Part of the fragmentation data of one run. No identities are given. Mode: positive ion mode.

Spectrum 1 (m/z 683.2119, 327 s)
m/z 425.0844: 28 / m/z 426.0858: 7 / m/z 440.1081: 13 / m/z 455.1318: 100 / m/z 456.1378: 18
m/z 457.1395: 5

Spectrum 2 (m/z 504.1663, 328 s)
m/z 201.0417: 11 / m/z 229.0852: 16 / m/z 244.0608: 45 / m/z 259.0990: 50 / m/z 260.1031: 12
m/z 265.0883: 9 / m/z 272.0555: 72 / m/z 273.0623: 29 / m/z 281.0763: 12 / m/z 504.1667: 100

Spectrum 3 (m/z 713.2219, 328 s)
m/z 425.0846: 29 / m/z 426.0910: 5 / m/z 440.1053: 18 / m/z 441.1111: 6 / m/z 455.1318: 100
m/z 456.1389: 33 / m/z 457.1333: 6

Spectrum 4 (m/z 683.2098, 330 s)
m/z 425.0840: 28 / m/z 426.0940: 4 / m/z 427.1088: 4 / m/z 440.1088: 11 / m/z 441.1162: 3
m/z 455.1311: 100 / m/z 456.1342: 29 / m/z 457.1382: 6

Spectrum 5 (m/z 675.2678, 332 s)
m/z 323.1483: 25 / m/z 349.1409: 94 / m/z 350.1414: 33 / m/z 472.1735: 30 / m/z 545.2291: 26
m/z 574.2420: 27 / m/z 601.2258: 32 / m/z 633.2548: 93 / m/z 673.2752: 36 / m/z 675.2660: 100

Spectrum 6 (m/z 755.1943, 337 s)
m/z 360.1077: 5 / m/z 381.0958: 100 / m/z 382.0995: 21 / m/z 395.1106: 26 / m/z 396.1149: 10
m/z 397.0919: 22 / m/z 419.1333: 5 / m/z 426.0570: 4 / m/z 441.1237: 6 / m/z 530.1339: 6

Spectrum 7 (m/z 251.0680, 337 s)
m/z 81.0222: 11 / m/z 113.0592: 10 / m/z 115.0493: 6 / m/z 174.9557: 9 / m/z 186.9863: 6
m/z 191.0000: 9 / m/z 213.0528: 7 / m/z 238.0624: 5 / m/z 249.1864: 5 / m/z 251.0666: 100

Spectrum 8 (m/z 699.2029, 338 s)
m/z 411.0688: 11 / m/z 426.0896: 5 / m/z 441.1153: 100 / m/z 442.1213: 27

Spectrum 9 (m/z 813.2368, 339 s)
m/z 365.0630: 22 / m/z 366.0664: 4 / m/z 380.0861: 9 / m/z 395.1105: 100 / m/z 396.1144: 24
m/z 397.1179: 3 / m/z 441.1168: 12 / m/z 442.1187: 3

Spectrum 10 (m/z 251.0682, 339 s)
m/z 123.0807: 24 / m/z 125.0637: 13 / m/z 145.1001: 16 / m/z 157.0964: 13 / m/z 176.0421: 13
m/z 195.0654: 28 / m/z 209.1346: 13 / m/z 241.0334: 22 / m/z 249.0525: 14 / m/z 251.0702: 100

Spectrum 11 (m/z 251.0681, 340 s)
m/z 131.0025: 8 / m/z 160.0740: 7 / m/z 166.1588: 8 / m/z 174.0989: 7 / m/z 178.0575: 8
m/z 196.0668: 19 / m/z 198.0895: 8 / m/z 239.0719: 9 / m/z 241.0347: 8 / m/z 251.0663: 100

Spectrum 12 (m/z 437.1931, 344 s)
m/z 153.0176: 5 / m/z 209.0772: 4 / m/z 210.1158: 3 / m/z 219.0528: 3 / m/z 229.0824: 6
m/z 239.1061: 3 / m/z 251.1281: 3 / m/z 297.0751: 3 / m/z 298.9610: 3 / m/z 437.1966: 100

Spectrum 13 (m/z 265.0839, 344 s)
m/z 97.1041: 12 / m/z 131.0499: 14 / m/z 147.0401: 13 / m/z 153.0089: 14 / m/z 169.0524: 11
m/z 200.0617: 16 / m/z 218.0726: 14 / m/z 238.0976: 14 / m/z 263.1353: 11 / m/z 265.0812: 100

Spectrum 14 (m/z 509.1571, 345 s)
m/z 229.0898: 7 / m/z 251.0672: 57 / m/z 252.0728: 9 / m/z 265.0849: 10 / m/z 267.0893: 9
m/z 269.0761: 8 / m/z 280.1260: 6 / m/z 281.0783: 100 / m/z 282.0816: 28 / m/z 299.0880: 23

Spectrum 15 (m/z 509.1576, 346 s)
m/z 251.0686: 45 / m/z 252.0758: 5 / m/z 265.0896: 8 / m/z 266.0904: 7 / m/z 269.0771: 8
m/z 281.0180: 4 / m/z 281.0790: 100 / m/z 282.0822: 15 / m/z 299.0901: 27 / m/z 398.1415: 6

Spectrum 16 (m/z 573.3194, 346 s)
m/z 81.0320: 36 / m/z 125.0553: 26 / m/z 229.0841: 12 / m/z 243.1741: 38 / m/z 244.1778: 16
m/z 323.1516: 23 / m/z 345.2406: 100 / m/z 346.2446: 40 / m/z 349.1427: 74 / m/z 379.0716: 17

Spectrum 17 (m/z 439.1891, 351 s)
m/z 107.0852: 9 / m/z 165.0178: 100 / m/z 219.0677: 9 / m/z 228.0586: 9 / m/z 358.1650: 25
m/z 367.1227: 19 / m/z 368.1204: 12 / m/z 385.1265: 16 / m/z 423.1813: 49 / m/z 439.1898: 56

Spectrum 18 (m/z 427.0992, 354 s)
m/z 137.0633: 10 / m/z 149.0969: 9 / m/z 167.0322: 9 / m/z 173.1024: 11 / m/z 277.0518: 10
m/z 282.0553: 11 / m/z 323.0920: 10 / m/z 379.0740: 13 / m/z 425.2044: 11 / m/z 427.1052: 100

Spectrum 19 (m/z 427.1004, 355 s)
m/z 162.1004: 22 / m/z 229.0861: 23 / m/z 295.1570: 22 / m/z 330.1093: 24 / m/z 373.1599: 21
m/z 379.3629: 24 / m/z 405.3395: 24 / m/z 425.1143: 29 / m/z 425.2137: 26 / m/z 427.0950: 100

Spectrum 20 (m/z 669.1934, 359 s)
m/z 243.1753: 5 / m/z 345.2417: 14 / m/z 349.1395: 5 / m/z 411.1059: 100 / m/z 412.1122: 31
m/z 437.1875: 8 / m/z 438.2003: 7 / m/z 439.1949: 8 / m/z 441.1148: 5 / m/z 451.1172: 4

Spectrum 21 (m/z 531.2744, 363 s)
m/z 111.0439: 4 / m/z 119.0852: 100 / m/z 120.0885: 13 / m/z 133.0646: 15 / m/z 135.0802: 4
m/z 263.1292: 10 / m/z 397.2044: 4 / m/z 531.2754: 12

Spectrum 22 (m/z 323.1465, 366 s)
m/z 155.0848: 6 / m/z 213.0535: 9 / m/z 227.0553: 13 / m/z 239.0703: 8 / m/z 255.0525: 29
m/z 270.0762: 91 / m/z 281.0774: 35 / m/z 282.0800: 10 / m/z 299.0877: 6 / m/z 323.1466: 100

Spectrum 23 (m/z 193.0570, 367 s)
m/z 89.0366: 23 / m/z 107.0726: 27 / m/z 134.0185: 67 / m/z 135.0442: 39 / m/z 152.0320: 65
m/z 161.0393: 84 / m/z 170.0419: 100 / m/z 170.2060: 24 / m/z 184.0422: 30 / m/z 193.0607: 24

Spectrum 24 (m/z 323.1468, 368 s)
m/z 227.0583: 3 / m/z 255.0525: 13 / m/z 270.0769: 100 / m/z 271.0792: 5 / m/z 281.0796: 15
m/z 323.1482: 35

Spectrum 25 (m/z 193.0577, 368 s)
m/z 106.0271: 16 / m/z 107.0507: 16 / m/z 123.9818: 12 / m/z 135.0442: 25 / m/z 136.0192: 14
m/z 161.0355: 100 / m/z 169.0050: 19 / m/z 170.0398: 44 / m/z 170.0614: 12 / m/z 172.0221: 17

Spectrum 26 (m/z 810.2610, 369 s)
m/z 310.1086: 85 / m/z 311.1092: 16 / m/z 324.1254: 13 / m/z 338.1000: 51 / m/z 339.1043: 21
m/z 562.1698: 15 / m/z 706.2132: 14 / m/z 724.2219: 17 / m/z 725.2265: 21 / m/z 810.2517: 100

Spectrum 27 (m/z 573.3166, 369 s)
m/z 81.0301: 26 / m/z 125.0564: 33 / m/z 133.1008: 7 / m/z 163.1458: 7 / m/z 243.1693: 45
m/z 244.1694: 8 / m/z 331.0492: 10 / m/z 345.2428: 100 / m/z 346.2449: 14 / m/z 349.1467: 42

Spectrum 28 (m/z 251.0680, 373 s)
m/z 105.0372: 10 / m/z 106.0642: 3 / m/z 131.0867: 2 / m/z 133.1027: 5 / m/z 204.0401: 4
m/z 226.0868: 3 / m/z 233.2057: 4 / m/z 249.0499: 3 / m/z 249.1879: 4 / m/z 251.0687: 100

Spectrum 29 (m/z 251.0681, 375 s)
m/z 107.0840: 6 / m/z 168.0717: 5 / m/z 190.0802: 3 / m/z 195.0558: 4 / m/z 200.0612: 5
m/z 211.0949: 6 / m/z 233.1737: 4 / m/z 241.0266: 6 / m/z 249.1023: 7 / m/z 251.0695: 100

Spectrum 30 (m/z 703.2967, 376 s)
m/z 441.1165: 22 / m/z 442.1109: 12 / m/z 469.1500: 8 / m/z 483.1653: 14 / m/z 497.1831: 28
m/z 657.2482: 12 / m/z 658.2606: 21 / m/z 659.2617: 14 / m/z 685.2792: 12 / m/z 703.2968: 100

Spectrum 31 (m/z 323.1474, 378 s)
m/z 128.0605: 3 / m/z 159.0790: 3 / m/z 199.1663: 4 / m/z 239.0712: 6 / m/z 271.0929: 4
m/z 281.0809: 30 / m/z 282.0919: 7 / m/z 297.1118: 5 / m/z 321.2100: 4 / m/z 323.1476: 100

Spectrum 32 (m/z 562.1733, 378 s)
m/z 123.0422: 14 / m/z 268.0630: 15 / m/z 323.1092: 16 / m/z 324.1166: 14 / m/z 325.0923: 21
m/z 338.1075: 19 / m/z 366.2331: 15 / m/z 559.2922: 22 / m/z 560.2888: 19 / m/z 562.1711: 100

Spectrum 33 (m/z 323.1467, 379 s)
m/z 155.0844: 4 / m/z 213.0586: 6 / m/z 239.0705: 4 / m/z 241.0503: 7 / m/z 255.0650: 6
m/z 271.0968: 7 / m/z 281.0773: 34 / m/z 282.0902: 6 / m/z 321.2029: 6 / m/z 323.1461: 100

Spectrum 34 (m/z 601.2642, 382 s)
m/z 81.0298: 34 / m/z 125.0566: 41 / m/z 230.9951: 16 / m/z 243.1732: 29 / m/z 345.2388: 100
m/z 346.2436: 20 / m/z 375.2533: 61 / m/z 386.1103: 21 / m/z 440.1966: 20 / m/z 601.2611: 54

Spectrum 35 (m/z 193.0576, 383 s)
m/z 116.0304: 44 / m/z 129.0687: 58 / m/z 135.0431: 61 / m/z 143.0267: 77 / m/z 143.9845: 41
m/z 152.0324: 81 / m/z 153.0774: 35 / m/z 161.0354: 100 / m/z 170.0422: 82 / m/z 179.0454: 50

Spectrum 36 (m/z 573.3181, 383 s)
m/z 81.0322: 49 / m/z 125.0580: 18 / m/z 243.1725: 60 / m/z 244.1689: 10 / m/z 343.1691: 10
m/z 345.2413: 100 / m/z 346.2433: 59 / m/z 349.1405: 49 / m/z 350.1417: 22 / m/z 379.0626: 14

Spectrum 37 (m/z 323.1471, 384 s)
m/z 211.1084: 2 / m/z 229.0911: 2 / m/z 241.0513: 3 / m/z 281.0791: 39 / m/z 282.0842: 8
m/z 290.0854: 2 / m/z 297.1121: 2 / m/z 299.0914: 7 / m/z 311.0974: 2 / m/z 323.1483: 100

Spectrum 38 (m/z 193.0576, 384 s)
m/z 114.1134: 66 / m/z 119.0151: 53 / m/z 135.0503: 62 / m/z 143.0234: 73 / m/z 148.0469: 69
m/z 152.0285: 87 / m/z 153.0666: 51 / m/z 161.0360: 95 / m/z 170.0424: 97 / m/z 179.0479: 100

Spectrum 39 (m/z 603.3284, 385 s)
m/z 81.0330: 18 / m/z 125.0561: 40 / m/z 243.1725: 50 / m/z 244.1742: 27 / m/z 281.0922: 18
m/z 345.2383: 100 / m/z 346.2406: 22 / m/z 349.1428: 100 / m/z 386.1067: 18 / m/z 490.1534: 16

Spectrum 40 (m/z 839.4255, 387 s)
m/z 314.2891: 5 / m/z 367.0889: 4 / m/z 391.1338: 5 / m/z 423.1940: 6 / m/z 437.1908: 6
m/z 515.3181: 24 / m/z 677.3668: 6 / m/z 714.9589: 4 / m/z 836.4978: 5 / m/z 839.4241: 100

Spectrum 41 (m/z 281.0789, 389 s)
m/z 81.0265: 6 / m/z 117.0075: 6 / m/z 218.9374: 5 / m/z 222.0500: 6 / m/z 223.0976: 9
m/z 243.0173: 5 / m/z 258.0792: 11 / m/z 260.1521: 5 / m/z 272.0884: 5 / m/z 281.0801: 100

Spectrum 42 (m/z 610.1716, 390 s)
m/z 219.0655: 18 / m/z 244.0583: 17 / m/z 272.0573: 59 / m/z 273.0607: 42 / m/z 274.0719: 21
m/z 338.1078: 21 / m/z 339.1271: 22 / m/z 349.1431: 100 / m/z 350.1486: 22 / m/z 610.1776: 60

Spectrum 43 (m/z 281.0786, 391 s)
m/z 129.0891: 3 / m/z 133.0626: 6 / m/z 198.0144: 3 / m/z 214.1031: 6 / m/z 219.1563: 5
m/z 222.0885: 4 / m/z 233.1493: 4 / m/z 237.0375: 4 / m/z 279.2329: 7 / m/z 281.0800: 100

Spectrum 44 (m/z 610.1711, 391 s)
m/z 203.0305: 22 / m/z 219.0625: 17 / m/z 244.0605: 33 / m/z 272.0565: 43 / m/z 273.0640: 24
m/z 274.0684: 32 / m/z 338.1192: 20 / m/z 349.1432: 100 / m/z 350.1422: 20 / m/z 610.1716: 60

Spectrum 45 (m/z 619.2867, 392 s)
m/z 109.1012: 7 / m/z 234.1234: 7 / m/z 283.0185: 85 / m/z 337.2729: 26 / m/z 338.2783: 7
m/z 387.1044: 6 / m/z 507.0479: 6 / m/z 617.2039: 11 / m/z 617.4231: 6 / m/z 619.2903: 100

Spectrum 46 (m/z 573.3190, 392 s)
m/z 81.0305: 34 / m/z 125.0566: 27 / m/z 243.1731: 34 / m/z 251.0678: 35 / m/z 313.2333: 16
m/z 324.1201: 17 / m/z 345.2416: 100 / m/z 346.1006: 38 / m/z 346.2438: 33 / m/z 349.1440: 92

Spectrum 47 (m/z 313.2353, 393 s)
m/z 161.0578: 3 / m/z 182.0730: 3 / m/z 187.0414: 3 / m/z 195.0543: 2 / m/z 215.0644: 2
m/z 229.0742: 3 / m/z 257.0844: 6 / m/z 294.2755: 3 / m/z 298.6785: 3 / m/z 313.2366: 100

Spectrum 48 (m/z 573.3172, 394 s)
m/z 81.0312: 19 / m/z 125.0580: 20 / m/z 243.1719: 25 / m/z 251.0687: 30 / m/z 332.0285: 10
m/z 345.2398: 100 / m/z 346.1022: 15 / m/z 346.2486: 30 / m/z 349.1413: 24 / m/z 350.1465: 7

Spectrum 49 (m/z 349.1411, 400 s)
m/z 85.1023: 4 / m/z 121.0657: 4 / m/z 163.0652: 4 / m/z 187.0361: 5 / m/z 195.1176: 8
m/z 240.1401: 5 / m/z 259.0514: 4 / m/z 335.2828: 21 / m/z 347.1858: 5 / m/z 349.1411: 100

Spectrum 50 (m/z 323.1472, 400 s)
m/z 229.0887: 11 / m/z 239.0673: 12 / m/z 241.0454: 12 / m/z 259.0998: 13 / m/z 266.0762: 12
m/z 281.0777: 64 / m/z 282.0772: 12 / m/z 294.0750: 70 / m/z 299.0878: 11 / m/z 323.1447: 100

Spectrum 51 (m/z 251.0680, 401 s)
m/z 139.1124: 8 / m/z 159.9454: 10 / m/z 165.0492: 8 / m/z 167.0689: 8 / m/z 189.1640: 8
m/z 195.0616: 13 / m/z 213.0584: 7 / m/z 221.0403: 7 / m/z 240.9421: 9 / m/z 251.0670: 100

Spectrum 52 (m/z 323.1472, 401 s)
m/z 239.0732: 8 / m/z 281.0797: 47 / m/z 282.0832: 4 / m/z 285.1146: 9 / m/z 290.0818: 5
m/z 291.0780: 6 / m/z 294.0762: 27 / m/z 295.0827: 9 / m/z 299.0841: 5 / m/z 323.1484: 100

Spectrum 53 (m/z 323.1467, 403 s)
m/z 109.1047: 9 / m/z 239.0700: 10 / m/z 241.0507: 8 / m/z 268.0568: 5 / m/z 281.0773: 67
m/z 282.0839: 12 / m/z 294.0784: 17 / m/z 297.1108: 10 / m/z 299.0880: 11 / m/z 323.1475: 100

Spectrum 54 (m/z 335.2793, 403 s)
m/z 83.0845: 24 / m/z 85.1004: 23 / m/z 89.0593: 92 / m/z 115.0367: 16 / m/z 133.0853: 26
m/z 140.0331: 17 / m/z 163.1489: 23 / m/z 195.1235: 100 / m/z 203.1811: 17 / m/z 335.2822: 61

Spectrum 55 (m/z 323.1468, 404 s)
m/z 183.0834: 6 / m/z 241.0496: 8 / m/z 280.0969: 10 / m/z 281.0764: 37 / m/z 282.0816: 9
m/z 292.0967: 6 / m/z 294.0743: 22 / m/z 297.1080: 16 / m/z 299.0891: 9 / m/z 323.1477: 100

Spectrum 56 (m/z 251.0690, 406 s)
m/z 93.0733: 7 / m/z 139.0732: 10 / m/z 167.0696: 7 / m/z 172.1004: 9 / m/z 173.0258: 12
m/z 180.0910: 7 / m/z 215.0491: 11 / m/z 229.0598: 8 / m/z 240.0695: 8 / m/z 251.0710: 100

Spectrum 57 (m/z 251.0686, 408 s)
m/z 151.0784: 11 / m/z 167.0662: 20 / m/z 175.1104: 11 / m/z 195.0657: 17 / m/z 220.1133: 14
m/z 238.1487: 15 / m/z 241.0319: 12 / m/z 247.0899: 10 / m/z 251.0663: 100

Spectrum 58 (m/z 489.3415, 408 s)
m/z 187.0420: 2 / m/z 189.0533: 2 / m/z 229.0872: 3 / m/z 231.1408: 2 / m/z 259.0977: 12
m/z 260.0971: 4 / m/z 265.0822: 5 / m/z 469.3586: 2 / m/z 487.3441: 4 / m/z 489.3408: 100

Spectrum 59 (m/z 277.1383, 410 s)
m/z 95.0841: 8 / m/z 131.0017: 35 / m/z 149.0128: 12 / m/z 149.1352: 7 / m/z 156.0376: 60
m/z 203.0199: 8 / m/z 229.0926: 8 / m/z 245.1196: 7 / m/z 255.0728: 9 / m/z 277.1384: 100

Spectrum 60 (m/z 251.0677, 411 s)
m/z 105.0334: 4 / m/z 129.0091: 5 / m/z 137.0590: 7 / m/z 151.1037: 4 / m/z 191.1428: 3
m/z 195.0280: 4 / m/z 195.0625: 13 / m/z 233.1563: 5 / m/z 244.9238: 4 / m/z 251.0707: 100

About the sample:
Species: Citrus sinensis
Mass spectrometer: maXis 4G
Preparation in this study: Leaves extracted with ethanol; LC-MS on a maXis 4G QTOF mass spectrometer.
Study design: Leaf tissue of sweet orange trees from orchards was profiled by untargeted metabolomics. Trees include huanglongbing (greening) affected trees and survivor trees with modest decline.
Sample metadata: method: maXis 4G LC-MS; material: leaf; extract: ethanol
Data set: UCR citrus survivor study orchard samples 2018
